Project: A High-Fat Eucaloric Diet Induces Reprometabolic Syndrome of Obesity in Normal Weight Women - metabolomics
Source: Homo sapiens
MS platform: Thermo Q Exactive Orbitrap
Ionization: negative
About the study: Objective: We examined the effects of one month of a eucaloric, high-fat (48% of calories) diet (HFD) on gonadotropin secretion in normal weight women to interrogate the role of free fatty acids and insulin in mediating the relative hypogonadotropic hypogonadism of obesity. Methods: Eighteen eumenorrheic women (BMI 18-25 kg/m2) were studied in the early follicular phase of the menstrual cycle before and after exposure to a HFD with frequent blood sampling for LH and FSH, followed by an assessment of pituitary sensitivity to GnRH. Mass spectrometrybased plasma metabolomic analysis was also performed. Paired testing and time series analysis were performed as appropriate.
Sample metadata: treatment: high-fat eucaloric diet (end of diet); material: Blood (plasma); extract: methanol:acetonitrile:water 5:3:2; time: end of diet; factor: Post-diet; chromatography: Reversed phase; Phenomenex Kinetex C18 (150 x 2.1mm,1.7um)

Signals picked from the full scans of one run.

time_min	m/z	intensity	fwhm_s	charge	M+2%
2.79	287.223	8.8e4	2	-	-
2.79	144.019	6.7e4	3	-	-
2.79	143.107	5.8e4	6	-	-
2.80	203.068	5.9e4	3	-	-
2.81	593.373	1.2e5	11	-	-
2.81	657.336	1.2e5	32	-	-
2.81	221.104	8.3e4	2	-	-
2.81	186.041	8.1e4	3	-	-
2.81	449.295	7.3e4	9	-	-
2.81	155.045	6.7e4	4	-	-
2.81	891.467	5.8e4	2	-	-
2.81	144.922	2.0e5	15	-	-
2.81	750.546	1.9e5	4	-	-
2.81	403.325	1.7e5	45	-	-
2.81	299.259	1.5e5	10	-	-
2.81	597.529	8.8e4	2	-	-
2.81	207.105	8.4e4	10	-	-
2.81	137.891	8.3e4	10	-	-
2.81	429.213	8.2e4	5	-	-
2.81	473.385	8.1e4	13	-	-
2.81	669.300	7.2e4	3	-	-
2.81	701.595	6.9e4	10	-	-
2.81	831.677	6.8e4	2	-	-
2.81	93.824	6.1e4	13	-	-
2.82	768.546	2.0e5	39	-	-
2.82	313.239	1.1e5	2	-	-
2.82	389.331	7.7e4	2	-	-
2.83	415.307	8.3e4	2	-	-
2.83	96.044	6.3e4	9	-	-
2.83	92.013	6.2e4	3	-	-
2.83	176.065	6.1e4	2	-	-
2.84	401.291	8.1e4	2	-	-
2.84	724.530	7.7e4	10	-	-
2.84	101.023	7.4e4	13	-	-
2.84	96.019	6.3e4	3	-	-
2.84	612.332	6.1e4	4	-	-
2.85	803.564	9.6e4	13	-	-
2.85	116.893	4.8e4	2	-	-
2.85	341.270	1.3e5	7	-	-
2.87	115.029	3.7e5	57	-	-
2.87	81.044	3.2e5	68	-	-
2.87	172.070	2.8e5	8	-	-
2.87	110.071	2.0e5	2	-	-
2.87	228.108	9.7e4	6	-	-
2.87	244.120	9.3e4	3	-	-
2.87	332.138	8.9e4	14	-	-
2.87	135.075	8.6e4	7	-	-
2.87	254.105	7.6e4	3	-	-
2.87	178.081	7.2e4	9	-	-
2.87	119.035	3.9e5	4	-	-
2.87	115.014	2.8e5	3	-	-
2.87	537.416	2.4e5	3	1	-
2.87	255.100	2.3e5	2	-	-
2.87	93.044	1.9e5	6	-	-
2.87	219.088	1.6e5	18	-	-
2.87	192.077	1.4e5	36	-	-
2.87	147.055	1.3e5	2	-	-
2.87	162.086	1.3e5	2	-	-
2.87	244.084	1.3e5	19	-	-
2.87	205.966	1.2e5	11	-	-
2.87	309.122	9.0e4	2	-	-
2.87	211.098	8.6e4	8	-	-
2.87	112.998	8.5e4	9	-	-
2.87	217.109	7.8e4	5	-	-
2.87	108.046	7.7e4	11	-	-
2.87	126.066	7.6e4	10	-	-
2.87	862.433	7.6e4	5	-	-
2.87	209.058	7.4e4	3	-	-
2.87	125.071	7.2e4	4	-	-
2.87	186.067	7.2e4	6	-	-
2.87	155.045	7.1e4	4	-	-
2.87	129.029	7.1e4	3	-	-
2.87	128.024	6.9e4	6	-	-
2.87	234.099	6.0e4	4	-	-
2.88	267.100	1.9e5	2	-	-
2.88	209.083	1.1e5	13	-	-
2.88	320.138	8.9e4	5	-	-
2.88	273.111	8.6e4	12	-	-
2.88	232.120	8.6e4	9	-	-
2.88	188.082	8.5e4	6	-	-
2.88	176.065	8.2e4	7	-	-
2.88	189.097	8.0e4	5	-	-
2.88	285.111	7.7e4	2	-	-
2.88	190.081	7.7e4	7	-	-
2.88	262.085	7.6e4	3	-	-
2.88	282.148	7.4e4	3	-	-
2.88	149.035	7.3e4	3	-	-
2.88	185.066	7.2e4	6	-	-
2.88	136.070	7.1e4	5	-	-
2.88	149.071	7.0e4	8	-	-
2.89	141.029	5.7e4	6	-	-
2.89	116.034	7.2e4	16	-	-
2.90	211.081	7.7e4	5	-	-
2.91	539.432	1.9e5	2	-	-
2.91	467.374	3.4e5	2	1	-
2.92	227.201	5.3e4	2	-	-
2.93	669.299	5.1e4	5	-	-
2.94	113.071	1.1e5	21	-	-
2.94	182.056	5.8e4	4	-	-
2.94	116.893	5.4e4	4	-	-
2.95	612.332	4.7e4	2	-	-
2.96	197.083	3.8e5	11	-	-
2.96	226.109	3.5e5	8	-	-
2.96	253.121	3.0e5	17	-	-
2.96	148.070	3.0e5	63	-	-
2.96	280.132	3.0e5	4	-	-
2.96	229.121	2.5e5	7	-	-
2.96	268.132	2.3e5	2	-	-
2.96	265.121	2.1e5	5	-	-
2.96	163.098	2.0e5	6	-	-
2.96	179.093	2.0e5	11	-	-
2.96	319.143	1.9e5	7	-	-
2.96	215.093	1.8e5	6	-	-
2.96	190.109	1.7e5	8	-	-
2.96	236.094	1.6e5	29	-	-
2.96	217.120	1.6e5	9	-	-
2.96	255.136	1.6e5	6	-	-
2.96	256.132	1.4e5	4	-	-
2.96	284.127	1.2e5	11	-	-
2.96	260.116	8.2e4	3	-	-
2.96	135.074	6.9e4	5	-	-
2.96	217.109	6.5e4	2	-	-
2.96	101.034	8.4e4	13	-	-
2.96	126.066	8.2e4	6	-	-
2.97	168.077	1.2e5	29	-	-
2.97	106.069	8.5e4	12	-	-
2.97	117.931	6.3e4	3	-	-
2.97	170.071	2.2e5	6	-	-
2.97	125.071	7.0e4	4	-	-
2.97	206.076	6.8e4	8	-	-
2.98	533.455	1.7e5	2	-	-
2.98	315.254	3.0e5	2	-	-
2.98	337.236	2.1e5	2	-	-
2.98	417.341	1.4e5	10	-	-
2.98	65.060	1.4e5	2	-	-
2.98	729.626	8.8e4	2	-	-
2.98	339.266	8.2e4	4	-	-
2.98	374.282	7.7e4	2	-	-
2.99	218.104	2.7e5	20	-	-
2.99	152.045	2.5e5	57	-	-
2.99	193.072	2.4e5	31	-	-
2.99	217.084	2.2e5	9	-	-
2.99	110.043	2.2e5	60	-	-
2.99	199.081	2.0e5	21	-	-
2.99	447.348	1.8e5	2	-	-
2.99	137.054	1.7e5	35	-	-
2.99	366.268	1.5e5	5	-	-
2.99	290.116	1.4e5	7	-	-
2.99	213.078	1.4e5	25	-	-
2.99	559.471	1.4e5	2	-	-
2.99	206.068	1.4e5	13	-	-
2.99	269.213	1.3e5	2	-	-
2.99	287.223	1.2e5	2	-	-
2.99	353.281	1.2e5	2	-	-
2.99	614.359	1.1e5	2	-	-
2.99	294.111	1.1e5	10	-	-
2.99	139.069	1.1e5	8	-	-
2.99	162.041	1.1e5	4	-	-
2.99	132.030	1.1e5	2	-	-
2.99	429.214	1.1e5	4	-	-
2.99	133.014	9.3e4	4	-	-
2.99	392.284	8.9e4	3	-	-
2.99	84.725	8.4e4	19	-	-
2.99	145.014	1.1e5	2	-	-
3.00	131.009	1.4e5	4	-	-
3.01	341.270	2.1e5	2	-	-
3.01	67.950	1.3e5	1	-	-
3.01	123.066	3.0e5	7	-	-
3.01	174.066	2.9e5	16	-	-
3.01	214.092	2.2e5	5	-	-
3.01	199.062	2.0e5	50	-	-
3.01	263.105	1.6e5	7	-	-
3.01	220.084	1.1e5	5	-	-
3.01	232.120	1.0e5	5	-	-
3.01	309.122	1.0e5	3	-	-
3.01	221.104	9.8e4	11	-	-
3.01	205.966	9.3e4	3	-	-
3.01	365.281	9.1e4	2	-	-
3.02	243.100	4.0e5	5	-	-
3.02	230.105	3.0e5	10	-	-
3.02	317.225	2.4e5	2	-	-
3.02	363.252	2.1e5	2	-	-
3.02	154.061	1.8e5	8	-	-
3.02	313.239	1.8e5	2	-	-
3.02	292.132	1.8e5	7	-	-
3.02	415.308	1.2e5	2	-	-
3.02	346.286	1.2e5	2	-	-
3.02	213.097	1.1e5	12	-	-
3.02	279.233	1.0e5	3	-	-
3.02	297.244	9.2e4	2	-	-
3.02	205.109	8.9e4	4	-	-
3.02	418.308	8.8e4	2	-	-
3.02	306.123	8.3e4	5	-	-
3.02	585.488	3.9e5	2	1	-
3.02	228.089	3.8e5	12	-	-
3.02	773.533	3.8e5	7	-	-
3.02	254.116	3.5e5	9	-	-
3.02	278.116	3.1e5	7	-	-
3.02	178.061	3.0e5	23	-	-
3.02	140.045	2.8e5	69	-	-
